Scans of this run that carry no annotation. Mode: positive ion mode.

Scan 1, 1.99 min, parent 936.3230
Product m/z: 936.322; 919.320; 918.339; 757.224; 613.198; 595.184; 451.155; 415.136; 324.122; 308.106; 307.105; 289.104; 271.093; 271.081; 253.067; 145.048; 127.041; 127.033
rel. int.: 100; 11; 13; 10; 16; 17; 12; 10; 13; 12; 82; 35; 16; 13; 12; 16; 18; 9

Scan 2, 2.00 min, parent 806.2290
Product m/z: 806.239; 797.244; 796.731; 789.281; 713.709; 669.591; 653.722; 653.188; 573.672; 532.264; 517.457; 511.176; 480.176; 451.129; 430.112; 367.125; 329.089; 302.127
rel. int.: 100; 4; 6; 1; 1; 2; 2; 3; 2; 2; 5; 2; 1; 1; 1; 2; 1; 1

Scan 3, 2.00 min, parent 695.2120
Product m/z: 687.208; 686.724; 686.229; 686.203; 673.697; 417.129; 351.140; 309.122; 284.073; 253.063; 251.082; 227.060; 165.090; 149.039; 149.028; 145.049; 127.048; 127.038
rel. int.: 12; 100; 91; 55; 11; 11; 13; 11; 14; 11; 16; 33; 14; 15; 13; 18; 36; 14

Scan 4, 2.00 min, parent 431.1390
Product m/z: 270.116; 269.113; 251.103; 233.093; 209.092; 191.082; 161.071
rel. int.: 11; 100; 24; 3; 11; 16; 3

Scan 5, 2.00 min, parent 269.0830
Product m/z: 221.101; 221.090; 210.100; 209.096; 209.086; 191.081; 175.087; 173.072; 163.095; 163.086; 162.080; 161.072; 149.079; 149.070; 147.055; 145.077; 134.084; 133.076
rel. int.: 14; 21; 23; 21; 17; 40; 17; 23; 16; 61; 11; 100; 21; 54; 14; 20; 36; 22

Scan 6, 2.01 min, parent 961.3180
Product m/z: 961.313; 953.306; 952.806; 952.303; 951.807; 944.771; 799.276; 655.230; 493.189; 493.168; 349.137; 349.123; 325.102; 307.106; 187.076; 171.091; 169.062; 140.082
rel. int.: 100; 15; 29; 32; 23; 3; 7; 5; 5; 12; 4; 9; 3; 10; 5; 4; 4; 8

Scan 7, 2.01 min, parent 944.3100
Product m/z: 944.302; 173.106; 173.092
rel. int.: 100; 1; 5

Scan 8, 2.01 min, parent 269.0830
Product m/z: 221.094; 210.101; 209.090; 191.087; 191.078; 175.085; 173.069; 163.087; 161.070; 149.077; 149.068; 145.082; 145.074; 137.071; 135.093; 134.082; 133.076; 131.061
rel. int.: 41; 34; 33; 71; 37; 27; 33; 71; 62; 49; 100; 29; 31; 21; 22; 35; 45; 24

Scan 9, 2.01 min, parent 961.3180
Product m/z: 953.324; 952.809; 952.770; 952.302; 951.797; 913.826; 901.307; 818.269; 800.270; 799.266; 656.251; 655.218; 493.163; 475.170; 392.164; 270.102; 145.049; 81.042
rel. int.: 27; 41; 13; 100; 27; 11; 17; 10; 16; 27; 18; 26; 43; 10; 11; 10; 15; 10

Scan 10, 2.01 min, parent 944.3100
Product m/z: 944.303; 173.092
rel. int.: 100; 6

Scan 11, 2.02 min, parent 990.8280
Product m/z: 990.818; 983.345; 983.317; 982.814; 982.317; 981.815; 870.787; 657.061; 248.112; 230.113; 230.101
rel. int.: 82; 6; 9; 44; 98; 100; 2; 3; 9; 3; 9

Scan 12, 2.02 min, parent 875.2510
Product m/z: 875.247; 786.227; 785.742; 785.223; 723.194; 722.696; 722.196; 640.181; 632.192; 632.173; 569.660; 569.150; 560.644; 416.122; 326.074; 307.103; 145.052; 127.043
rel. int.: 100; 2; 1; 4; 1; 3; 5; 1; 2; 4; 2; 2; 1; 2; 3; 2; 1; 3

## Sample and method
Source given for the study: cover crops
Preparation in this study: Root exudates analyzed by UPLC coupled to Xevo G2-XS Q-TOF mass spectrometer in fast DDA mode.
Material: root exudate
Data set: CoverCrop RootExudates LCMS/MS DDA
